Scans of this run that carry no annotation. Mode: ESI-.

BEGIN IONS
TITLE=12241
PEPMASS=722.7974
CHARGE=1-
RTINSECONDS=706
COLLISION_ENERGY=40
73.9492 17
216.8251 100
216.8504 46
242.8237 17
301.0026 44
319.3886 18
326.7929 20
349.8459 18
END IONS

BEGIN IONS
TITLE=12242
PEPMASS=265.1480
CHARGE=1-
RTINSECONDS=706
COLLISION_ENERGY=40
82.0444 2
96.9590 74
112.9857 6
120.9620 5
130.9440 2
134.9772 2
142.1645 2
146.9613 2
148.9572 3
158.8094 2
176.9984 2
178.9928 4
216.9918 7
222.9274 5
236.9433 2
244.9880 7
250.9229 6
265.1479 100
END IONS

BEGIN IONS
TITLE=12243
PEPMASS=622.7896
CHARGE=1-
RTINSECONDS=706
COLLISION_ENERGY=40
102.9536 12
164.9290 22
174.9561 20
289.9363 13
294.8878 13
301.0022 100
END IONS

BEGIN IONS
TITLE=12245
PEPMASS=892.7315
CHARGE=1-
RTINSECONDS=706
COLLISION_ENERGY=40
87.9467 57
111.1348 50
117.9769 50
120.8366 56
137.1764 52
300.9748 100
301.0077 75
457.5617 60
477.3764 59
483.5269 65
722.6245 50
828.2978 56
END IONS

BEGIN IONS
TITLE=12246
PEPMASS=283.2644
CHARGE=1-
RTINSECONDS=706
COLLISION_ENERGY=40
67.0159 3
120.9613 6
124.9546 6
138.9992 3
146.9617 3
148.9576 5
152.9496 3
159.0075 3
166.9252 5
166.9945 4
211.7672 3
216.9912 4
223.0028 4
226.9203 3
242.9898 3
262.9960 5
283.2644 100
END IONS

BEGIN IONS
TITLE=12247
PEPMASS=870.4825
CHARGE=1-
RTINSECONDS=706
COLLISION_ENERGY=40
128.0879 13
159.8983 14
264.2989 15
300.9838 100
709.5012 27
END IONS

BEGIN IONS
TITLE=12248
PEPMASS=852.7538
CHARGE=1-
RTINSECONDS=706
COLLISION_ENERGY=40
67.0797 23
300.9813 100
301.0411 29
401.4004 19
END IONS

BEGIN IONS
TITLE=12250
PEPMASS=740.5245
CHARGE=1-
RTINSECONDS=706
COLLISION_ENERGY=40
78.9579 64
96.9690 4
100.9234 2
123.8582 3
152.9951 59
175.0726 3
253.2192 5
279.2332 100
280.2367 5
281.2484 66
300.9706 10
301.0139 9
709.9432 4
740.5244 54
END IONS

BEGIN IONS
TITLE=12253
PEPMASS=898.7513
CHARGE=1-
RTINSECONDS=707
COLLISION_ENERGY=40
84.9410 11
89.0451 10
216.0677 100
300.9905 28
487.1551 10
556.0632 10
END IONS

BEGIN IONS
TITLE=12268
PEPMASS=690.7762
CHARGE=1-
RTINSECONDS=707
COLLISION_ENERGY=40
158.8873 8
214.2361 100
214.2624 29
300.9783 23
END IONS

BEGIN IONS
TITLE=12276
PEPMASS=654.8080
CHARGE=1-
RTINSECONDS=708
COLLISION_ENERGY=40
138.0103 15
174.9569 24
300.9930 100
304.9166 23
530.3591 14
END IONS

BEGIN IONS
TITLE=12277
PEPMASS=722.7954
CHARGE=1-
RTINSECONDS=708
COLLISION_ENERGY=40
60.0867 17
75.0008 19
159.0923 19
159.1119 20
209.0269 19
217.9094 100
300.9854 34
382.1291 20
END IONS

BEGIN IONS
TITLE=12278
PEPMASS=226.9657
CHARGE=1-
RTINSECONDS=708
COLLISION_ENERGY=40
70.9982 3
86.9934 7
92.9953 5
102.9877 11
110.9746 13
114.9876 19
130.9826 82
136.9344 2
142.9920 10
158.9777 100
159.0086 2
163.0000 7
164.9279 3
178.9946 6
206.9895 7
207.0087 4
END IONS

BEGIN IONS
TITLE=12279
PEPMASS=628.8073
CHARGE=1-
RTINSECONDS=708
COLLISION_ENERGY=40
57.9154 11
62.5345 14
62.5378 29
68.3962 10
79.6823 10
80.1961 11
164.9285 18
300.9951 100
END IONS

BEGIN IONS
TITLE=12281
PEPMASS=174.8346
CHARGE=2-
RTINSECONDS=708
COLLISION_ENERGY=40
118.9651 22
146.9601 100
160.9759 3
END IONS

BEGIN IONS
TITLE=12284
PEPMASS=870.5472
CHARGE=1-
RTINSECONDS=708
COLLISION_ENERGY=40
125.0297 18
129.8808 17
159.1595 21
202.8198 17
300.9945 100
340.8369 18
352.9469 23
447.6622 20
END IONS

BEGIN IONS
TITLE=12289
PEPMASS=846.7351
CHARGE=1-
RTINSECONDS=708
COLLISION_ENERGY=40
300.9997 100
401.8242 19
430.2542 20
535.2395 23
END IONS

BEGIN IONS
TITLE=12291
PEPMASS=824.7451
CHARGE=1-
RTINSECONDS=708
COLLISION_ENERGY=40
93.9188 18
224.9503 20
300.9850 100
401.7973 17
546.1440 16
711.4830 34
END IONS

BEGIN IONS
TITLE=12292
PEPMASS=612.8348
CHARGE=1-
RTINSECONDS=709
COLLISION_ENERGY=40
95.0765 26
280.1043 27
300.9838 100
301.0444 27
362.4357 28
442.9218 31
END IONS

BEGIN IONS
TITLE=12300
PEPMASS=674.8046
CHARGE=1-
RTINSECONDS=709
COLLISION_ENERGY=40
62.5154 23
62.5186 22
97.3031 13
100.7786 11
113.8163 13
260.8025 12
300.9938 100
END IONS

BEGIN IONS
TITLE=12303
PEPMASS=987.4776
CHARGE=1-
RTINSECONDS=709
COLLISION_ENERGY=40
70.9650 21
90.9448 19
260.2146 25
300.9461 35
300.9993 100
301.0656 20
376.1560 24
554.1127 21
747.5753 29
END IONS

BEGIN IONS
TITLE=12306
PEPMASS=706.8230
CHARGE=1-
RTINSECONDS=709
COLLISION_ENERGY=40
74.0377 12
85.9895 12
113.0309 14
146.9620 31
174.9576 19
270.9801 14
300.9896 100
304.9185 14
434.8750 27
436.1301 16
630.3954 16
END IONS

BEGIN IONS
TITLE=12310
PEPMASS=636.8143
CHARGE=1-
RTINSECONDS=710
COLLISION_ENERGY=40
80.9890 13
91.0014 15
110.9761 18
162.8144 13
174.9570 32
300.9920 100
END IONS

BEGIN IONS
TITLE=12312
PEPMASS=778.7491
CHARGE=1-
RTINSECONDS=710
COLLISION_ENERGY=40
300.9843 100
356.3565 15
560.9284 16
710.5254 20
END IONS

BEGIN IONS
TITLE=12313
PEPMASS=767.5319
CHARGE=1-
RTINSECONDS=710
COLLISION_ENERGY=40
75.0026 28
96.0988 28
160.1432 28
181.9134 24
255.2351 45
270.0609 26
279.2363 30
300.9679 59
301.0096 100
333.0804 31
511.8427 32
606.5817 33
711.5581 42
END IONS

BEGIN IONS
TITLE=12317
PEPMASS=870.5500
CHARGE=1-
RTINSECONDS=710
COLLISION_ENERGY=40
97.8797 7
110.9758 14
214.9771 100
273.0801 7
294.8655 7
300.9920 29
435.8889 8
525.1391 9
END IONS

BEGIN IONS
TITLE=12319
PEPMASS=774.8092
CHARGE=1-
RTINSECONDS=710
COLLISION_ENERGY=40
91.9767 54
221.0376 54
300.9875 100
324.0717 70
END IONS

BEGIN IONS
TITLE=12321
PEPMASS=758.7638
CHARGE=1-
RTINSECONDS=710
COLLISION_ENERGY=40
216.1060 100
300.9869 33
402.6905 10
470.1671 10
552.1686 12
END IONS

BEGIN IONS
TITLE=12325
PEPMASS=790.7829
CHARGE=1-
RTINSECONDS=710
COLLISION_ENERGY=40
69.0007 28
109.0279 24
300.9412 29
301.0010 100
END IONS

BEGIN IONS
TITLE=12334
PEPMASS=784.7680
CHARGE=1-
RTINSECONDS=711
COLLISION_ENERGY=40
56.0210 28
98.9865 34
228.8526 27
233.2153 27
301.0047 100
316.3279 27
381.7767 28
505.3143 32
602.9535 28
END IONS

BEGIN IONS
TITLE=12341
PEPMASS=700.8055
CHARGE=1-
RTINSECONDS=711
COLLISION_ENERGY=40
146.9612 37
174.9559 100
191.0472 20
294.2852 24
300.9731 62
301.0134 36
304.9173 53
396.9193 24
434.8767 25
564.8372 27
571.4414 26
END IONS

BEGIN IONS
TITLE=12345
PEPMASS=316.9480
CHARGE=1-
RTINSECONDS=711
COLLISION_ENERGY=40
92.9196 8
110.9757 7
112.9845 100
126.8809 8
134.9386 5
136.9085 21
136.9331 12
146.9621 8
164.9265 33
170.8719 4
174.9568 12
180.0209 4
180.9012 13
180.9738 10
232.9872 5
256.9857 6
276.9924 5
300.9878 31
END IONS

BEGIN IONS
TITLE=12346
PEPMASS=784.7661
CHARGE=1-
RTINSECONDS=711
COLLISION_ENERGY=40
74.1056 20
212.0441 19
231.9214 19
274.7018 18
300.9764 100
301.0181 34
426.9944 23
603.8020 21
710.4774 24
END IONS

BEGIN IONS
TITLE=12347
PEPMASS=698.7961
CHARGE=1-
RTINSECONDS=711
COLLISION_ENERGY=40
97.0417 36
110.9753 34
300.9428 46
301.0007 100
384.3122 40
END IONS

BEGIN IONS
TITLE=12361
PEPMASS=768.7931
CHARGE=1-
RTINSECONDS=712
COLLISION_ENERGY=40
149.1389 10
215.1079 100
279.2354 13
301.0069 14
624.9381 9
706.2756 8
END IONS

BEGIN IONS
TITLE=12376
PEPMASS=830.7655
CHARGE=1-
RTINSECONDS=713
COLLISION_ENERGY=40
93.9130 19
225.0991 15
300.0338 18
300.9985 100
614.8028 18
710.3453 25
END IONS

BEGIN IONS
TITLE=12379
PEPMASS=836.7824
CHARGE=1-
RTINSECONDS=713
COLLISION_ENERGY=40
215.8533 89
215.8799 100
246.1668 20
297.7475 22
300.9962 38
END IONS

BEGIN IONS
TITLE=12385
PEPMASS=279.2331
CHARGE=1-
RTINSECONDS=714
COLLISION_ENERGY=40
92.9670 5
104.9588 11
106.9283 3
118.9654 7
120.9539 9
120.9623 58
134.9781 3
136.9313 33
146.9602 31
148.8643 2
148.9575 76
164.9265 65
174.9552 26
190.9941 2
194.9295 7
218.9884 3
222.9241 18
238.9957 3
250.8918 2
250.9194 33
259.0018 3
279.2328 100
END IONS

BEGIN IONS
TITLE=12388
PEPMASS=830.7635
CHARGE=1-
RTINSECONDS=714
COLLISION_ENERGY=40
66.9081 52
111.9196 54
112.8426 48
137.0217 42
300.9703 92
301.0075 100
782.8687 58
END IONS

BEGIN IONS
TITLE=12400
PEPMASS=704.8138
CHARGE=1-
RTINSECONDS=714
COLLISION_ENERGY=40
133.0175 18
144.8146 17
300.9789 100
420.1057 16
END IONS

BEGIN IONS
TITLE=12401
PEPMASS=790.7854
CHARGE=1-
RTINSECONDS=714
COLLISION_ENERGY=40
85.9955 13
116.8723 15
204.0601 14
217.8944 100
229.0089 13
275.8931 13
300.9783 17
END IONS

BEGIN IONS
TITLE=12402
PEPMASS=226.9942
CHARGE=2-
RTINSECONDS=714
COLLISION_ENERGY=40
70.9985 3
78.9584 2
86.9932 4
92.9954 3
102.9876 8
110.9747 18
114.9876 18
130.9827 74
140.9960 2
142.9914 13
150.9156 3
158.9777 100
162.9984 12
164.9277 4
178.9942 4
180.9243 3
181.0725 3
187.0022 3
206.9895 5
217.9009 5
221.6380 4
226.9944 13
END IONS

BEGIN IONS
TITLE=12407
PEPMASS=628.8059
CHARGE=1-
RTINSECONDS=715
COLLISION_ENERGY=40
63.0860 24
85.0166 23
174.9577 28
300.9807 100
301.0194 57
374.4448 32
485.9521 34
END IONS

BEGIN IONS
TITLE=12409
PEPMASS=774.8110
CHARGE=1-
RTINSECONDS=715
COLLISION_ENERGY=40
85.8924 14
91.0459 14
194.0623 12
216.1753 100
216.2016 31
301.0012 24
711.7953 15
END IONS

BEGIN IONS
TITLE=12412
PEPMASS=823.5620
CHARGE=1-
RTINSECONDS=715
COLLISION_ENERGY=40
162.8347 13
300.9859 100
355.0220 14
705.8878 19
710.6918 33
END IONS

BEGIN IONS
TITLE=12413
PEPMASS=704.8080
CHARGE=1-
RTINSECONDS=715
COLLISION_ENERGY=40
183.4323 39
221.6313 100
221.6527 77
269.1387 53
300.9713 86
301.0140 87
END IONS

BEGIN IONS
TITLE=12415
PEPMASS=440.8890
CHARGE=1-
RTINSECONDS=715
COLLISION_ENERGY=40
118.9653 6
146.9603 67
160.9763 2
174.9554 100
214.1716 10
304.9141 92
END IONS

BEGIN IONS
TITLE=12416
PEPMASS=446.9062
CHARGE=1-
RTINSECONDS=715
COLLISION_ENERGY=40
118.9663 4
136.9106 4
136.9328 2
146.9603 49
164.9266 6
174.9306 2
174.9555 100
219.2569 5
242.9435 44
294.8890 3
304.9174 3
310.9347 4
END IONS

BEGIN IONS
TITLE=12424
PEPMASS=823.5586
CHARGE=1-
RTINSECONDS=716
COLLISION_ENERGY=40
205.9651 62
269.2542 54
300.9753 100
301.0202 90
419.0660 62
488.1406 69
END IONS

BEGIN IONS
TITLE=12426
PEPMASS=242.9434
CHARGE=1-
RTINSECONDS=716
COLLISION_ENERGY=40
118.9652 15
146.9603 69
174.9555 100
END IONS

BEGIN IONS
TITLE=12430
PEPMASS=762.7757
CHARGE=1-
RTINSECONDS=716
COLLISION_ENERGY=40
87.8890 23
130.9250 24
158.8013 27
174.9567 36
212.0554 25
215.2552 65
228.0858 26
300.9944 100
304.0526 26
313.9709 32
421.4413 24
625.8126 24
END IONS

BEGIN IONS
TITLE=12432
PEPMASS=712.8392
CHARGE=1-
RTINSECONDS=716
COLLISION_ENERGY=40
165.9621 17
300.9876 100
304.2693 16
375.2693 19
711.2324 36
END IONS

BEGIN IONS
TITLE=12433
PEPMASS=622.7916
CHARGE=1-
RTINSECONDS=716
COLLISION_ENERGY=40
83.9748 26
300.9673 69
301.0092 100
356.4372 28
578.6674 33
END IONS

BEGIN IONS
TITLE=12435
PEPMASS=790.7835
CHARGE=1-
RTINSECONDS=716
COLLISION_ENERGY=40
267.3170 32
300.9769 100
301.0313 50
326.0972 33
390.0975 33
460.6952 32
479.8642 37
END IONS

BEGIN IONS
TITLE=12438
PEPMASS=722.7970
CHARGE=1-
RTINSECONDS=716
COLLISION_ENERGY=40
88.8715 7
109.0460 8
215.0742 100
300.9775 22
301.0139 18
379.7735 10
484.5656 9
END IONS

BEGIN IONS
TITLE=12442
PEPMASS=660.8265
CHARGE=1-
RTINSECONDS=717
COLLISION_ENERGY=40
50.0176 19
57.0415 16
242.1916 18
301.0049 100
END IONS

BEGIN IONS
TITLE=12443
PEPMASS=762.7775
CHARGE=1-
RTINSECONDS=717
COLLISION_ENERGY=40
81.0189 18
99.0273 14
165.1226 17
226.8354 14
248.2144 19
300.9828 100
385.7826 16
396.9445 15
691.6608 19
711.1326 26
END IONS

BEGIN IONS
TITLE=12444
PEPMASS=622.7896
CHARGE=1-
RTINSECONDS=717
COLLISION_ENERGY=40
75.0339 34
113.0592 33
164.9275 35
247.8895 42
258.1640 37
300.9982 100
END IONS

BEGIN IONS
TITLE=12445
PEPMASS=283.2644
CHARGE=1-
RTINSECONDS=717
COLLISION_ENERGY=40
64.9982 7
96.0665 5
108.9877 42
120.9615 6
146.9614 7
148.9588 5
152.9493 7
152.9774 67
174.9580 7
216.9281 28
216.9550 13
216.9926 5
222.9846 5
230.0579 5
268.0399 8
283.2643 100
END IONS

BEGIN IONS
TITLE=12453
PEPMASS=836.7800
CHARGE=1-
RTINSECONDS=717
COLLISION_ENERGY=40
141.1842 24
176.0806 24
223.0296 32
301.0067 100
828.9608 31
END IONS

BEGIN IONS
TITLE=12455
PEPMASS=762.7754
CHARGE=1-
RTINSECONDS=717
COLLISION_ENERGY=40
76.0004 37
301.0002 100
495.6059 57
645.4579 49
649.1099 48
END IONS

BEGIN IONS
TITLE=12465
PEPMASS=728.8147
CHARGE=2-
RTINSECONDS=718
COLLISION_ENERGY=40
102.2526 9
120.2371 9
135.9408 8
215.2218 100
301.0075 18
417.1002 10
564.3611 10
776.1938 12
974.6086 11
END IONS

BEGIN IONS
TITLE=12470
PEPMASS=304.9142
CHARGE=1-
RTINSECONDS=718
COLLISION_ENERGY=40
118.9652 12
146.9602 63
174.9554 100
304.9141 10
END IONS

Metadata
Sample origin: Triticum aestivum
Acquired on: Thermo Q Exactive HF-X Orbitrap
Preparation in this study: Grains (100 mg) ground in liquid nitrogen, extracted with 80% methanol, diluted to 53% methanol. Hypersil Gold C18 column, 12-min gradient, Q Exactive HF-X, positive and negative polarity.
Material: grain
Method: negative polarity, C18
Strain: Zhengmai 7698
Extract: 80% methanol
Sample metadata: cultivar: ZM7698
Title: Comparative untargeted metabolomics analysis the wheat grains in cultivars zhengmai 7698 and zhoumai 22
